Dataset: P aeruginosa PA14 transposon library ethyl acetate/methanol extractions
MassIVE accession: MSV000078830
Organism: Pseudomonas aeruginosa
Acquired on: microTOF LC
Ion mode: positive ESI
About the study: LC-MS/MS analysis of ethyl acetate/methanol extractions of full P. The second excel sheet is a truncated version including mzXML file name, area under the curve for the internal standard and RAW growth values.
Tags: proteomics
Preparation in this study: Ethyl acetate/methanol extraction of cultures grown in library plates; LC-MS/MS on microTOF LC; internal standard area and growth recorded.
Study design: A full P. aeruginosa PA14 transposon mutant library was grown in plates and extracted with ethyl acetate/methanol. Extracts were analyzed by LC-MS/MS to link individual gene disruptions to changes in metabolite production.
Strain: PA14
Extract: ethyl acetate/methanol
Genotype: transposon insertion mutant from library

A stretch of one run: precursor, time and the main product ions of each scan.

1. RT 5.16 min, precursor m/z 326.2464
326.2468 100
324.2360 54
172.0723 36
159.0668 34
184.0731 22
198.0916 22
173.0794 12
186.0911 9
190.0296 8
185.0818 7

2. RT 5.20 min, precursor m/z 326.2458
326.2469 100
324.2331 25
172.0771 23
159.0628 14
185.0782 12
184.0759 11
190.0320 10
173.0817 8
198.0899 7
160.0693 5

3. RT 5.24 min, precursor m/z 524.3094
381.2588 100
211.1258 76
357.1844 75
153.1284 48
415.2373 29
305.1305 25
263.0450 24
183.0143 22
409.1659 21
433.2386 21

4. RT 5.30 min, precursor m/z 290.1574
288.1957 100
175.0588 23
245.1017 21
188.0704 10
187.0514 7
158.0563 7
185.0184 6
84.0754 5
222.2338 5
209.0837 5

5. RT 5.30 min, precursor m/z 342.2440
172.0752 100
159.0662 90
173.0780 57
175.0627 45
186.0938 32
146.0520 26
160.0706 25
324.2199 23
128.0527 21
162.0516 21

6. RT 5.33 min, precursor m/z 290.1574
288.1965 100
175.0599 26
120.0460 7
178.1292 6
171.0215 6
245.1053 6
176.0595 6
189.0654 6
147.0599 5
188.0806 5

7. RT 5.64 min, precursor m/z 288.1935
288.1955 100
175.0658 41
286.1797 39
186.0550 30
176.0636 12
188.0683 10
202.0775 10
179.1118 8
191.0829 7
162.0560 6

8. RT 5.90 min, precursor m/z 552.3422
409.2903 100
211.1297 49
357.1869 40
239.1664 29
255.1249 24
140.9865 21
263.1152 19
273.1370 19
331.1262 19
221.0290 18

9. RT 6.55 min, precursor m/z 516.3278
516.3276 100
266.1344 42
248.1268 33
344.1856 31
257.2467 30
404.1982 24
143.0144 20
456.3028 19
95.0799 15
202.1091 14

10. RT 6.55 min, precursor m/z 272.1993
272.2010 100
270.1846 24
159.0644 20
184.0731 17
173.0864 14
185.0754 11
92.0588 11
199.0892 11
183.0715 10
186.0938 9

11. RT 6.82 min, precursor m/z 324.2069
324.2041 100
172.0388 36
94.0634 14
190.0273 12
212.2015 11
213.0845 11
252.1201 11
146.0294 11
210.1083 10
224.0240 9

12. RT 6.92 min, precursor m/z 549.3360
549.3353 100
489.3190 38
546.3747 34
225.0787 27
151.0755 18
281.1223 16
168.0751 15
185.0832 15
299.1368 15
250.1101 13

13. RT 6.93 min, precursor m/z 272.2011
272.2018 100
184.0767 36
159.0691 21
270.1861 17
172.0712 16
153.9881 9
188.0642 9
142.9840 9
160.0763 9
217.0950 8

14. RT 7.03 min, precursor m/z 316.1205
316.1167 100
260.0587 99
154.0194 25
261.0649 23
107.0444 21
262.0526 17
155.0180 11
216.0348 10
163.1045 10
108.0492 10

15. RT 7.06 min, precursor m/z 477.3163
477.3121 100
365.1924 41
153.0518 16
253.0728 11
475.3027 10
177.1609 9
235.0813 8
93.0648 8
215.1835 7
172.1238 7

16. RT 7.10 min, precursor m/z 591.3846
591.3846 100
479.2581 28
480.2623 9
340.2234 7
97.0982 7
367.1244 7
409.3260 7
311.2559 6
589.4719 6
405.1758 6

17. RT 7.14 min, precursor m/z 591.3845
591.3864 100
479.2585 20
350.1234 8
360.3589 8
323.3319 7
336.2495 7
358.8118 7
375.1857 7
279.1748 7
302.1764 7

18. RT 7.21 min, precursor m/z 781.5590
413.2649 100
391.2802 63
393.2948 24
414.2674 23
392.2839 13
301.1406 9
394.2999 5
415.2692 3
189.0130 2

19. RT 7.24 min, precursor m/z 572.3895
572.3912 100
266.1374 44
460.2647 27
248.1308 17
202.1203 15
220.1375 12
400.2430 12
513.3644 11
461.2739 11
267.1445 10

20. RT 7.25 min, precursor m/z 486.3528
486.3538 100
374.2307 48
262.1039 22
265.0652 8
375.2371 8
223.1094 6
484.2660 6
484.4615 6
151.1148 6
193.2039 6

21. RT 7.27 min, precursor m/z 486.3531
486.3512 100
374.2343 52
262.1079 14
375.2264 10
215.1741 4
155.1056 4
303.0968 3
381.3471 3
244.1020 3
286.1835 3

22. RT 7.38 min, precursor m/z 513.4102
513.4109 100
511.3957 14
175.0627 8
231.2102 7
260.1685 6
453.3274 6
471.3217 6
191.1535 5
288.2029 5
85.0954 5

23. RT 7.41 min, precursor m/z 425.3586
425.3538 100
423.3170 45
161.1487 7
270.0906 7
407.3037 6
191.1449 6
379.2336 6
392.2529 6
121.1028 5
312.1857 5

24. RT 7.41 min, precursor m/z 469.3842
469.3845 100
219.1660 9
331.0101 8
409.2743 8
208.1358 8
209.0656 8
441.2628 6
323.2744 6
175.1472 6
301.1577 6

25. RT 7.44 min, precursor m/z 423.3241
423.3239 100
407.2896 12
408.2939 5
393.2633 2
365.2392 2
351.2281 2
349.0743 2
335.2447 2
149.0219 2
289.8937 2

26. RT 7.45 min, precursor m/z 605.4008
605.4006 100
225.0739 23
179.0688 16
493.2683 15
545.3776 14
546.3761 9
207.0670 8
226.0786 8
151.0754 8
197.0858 7

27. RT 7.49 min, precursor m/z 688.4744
688.4738 100
631.4039 31
251.0884 30
516.3230 27
576.3450 20
628.4536 20
280.1553 18
632.4245 15
223.0901 14
308.1494 14

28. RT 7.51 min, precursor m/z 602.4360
225.0730 100
602.4330 48
490.3052 24
600.4234 17
281.1404 15
207.0648 14
545.3885 13
491.3031 12
263.1273 10
493.2639 9

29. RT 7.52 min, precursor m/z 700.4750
700.4771 100
320.1490 65
640.4388 37
528.3181 31
274.1410 28
416.1938 28
395.2242 20
246.1508 18
256.1289 17
641.4484 17

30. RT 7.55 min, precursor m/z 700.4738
700.4732 100
528.3307 46
320.1522 25
588.3383 19
228.1359 18
246.1507 17
302.1442 17
256.1305 16
641.4572 16
274.1370 15
